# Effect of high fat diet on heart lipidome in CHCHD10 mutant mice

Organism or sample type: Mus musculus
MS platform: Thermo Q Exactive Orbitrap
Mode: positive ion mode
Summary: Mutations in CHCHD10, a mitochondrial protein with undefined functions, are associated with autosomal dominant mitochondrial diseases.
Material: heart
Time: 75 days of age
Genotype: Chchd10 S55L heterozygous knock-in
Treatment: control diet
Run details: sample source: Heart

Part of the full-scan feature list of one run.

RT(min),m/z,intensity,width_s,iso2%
0.11,369.3509,3.4e5,6,-
1.79,630.0704,3.1e5,6,21
1.83,588.1096,1.6e6,7,4
1.83,786.1633,9.3e5,7,14
1.83,608.0882,5.3e5,7,40
1.83,892.2892,5.1e5,5,-
1.83,771.2626,2.7e5,4,-
1.85,348.0698,2.4e6,6,-
1.85,399.1439,2.3e6,5,-
1.85,343.2335,1.4e6,5,-
1.85,349.0539,1.4e6,8,-
1.85,301.1518,1.3e6,5,-
1.85,276.1913,1.2e6,5,-
1.85,487.1158,9.5e5,6,107
1.85,369.2491,7.2e5,6,-
1.85,338.0300,5.4e5,6,-
1.85,371.0357,4.7e5,13,-
1.85,305.0467,3.6e5,6,-
1.85,807.4346,3.3e5,6,-
1.85,335.0732,2.7e5,5,-
1.87,258.1097,2.2e6,6,-
1.87,369.2127,6.1e5,6,-
1.87,282.1192,4.2e5,5,-
1.87,323.1338,4.2e5,7,-
1.89,296.0655,4.5e6,5,-
1.89,280.0915,9.6e5,7,-
1.89,268.1626,4.8e5,5,-
1.91,265.1112,2.3e6,8,-
1.91,409.2707,3.2e5,7,-
1.91,336.2234,2.6e5,4,-
1.93,265.2116,8.7e5,5,-
1.93,323.0834,7.1e5,5,-
1.93,274.8727,5.3e5,5,-
1.93,323.2171,4.7e5,6,-
1.93,258.8989,4.2e5,5,-
1.93,368.0282,4.0e5,6,-
1.93,345.0654,3.9e5,4,-
1.93,332.1632,3.8e5,6,-
1.93,286.1046,3.7e5,6,-
1.93,306.1879,3.1e5,19,-
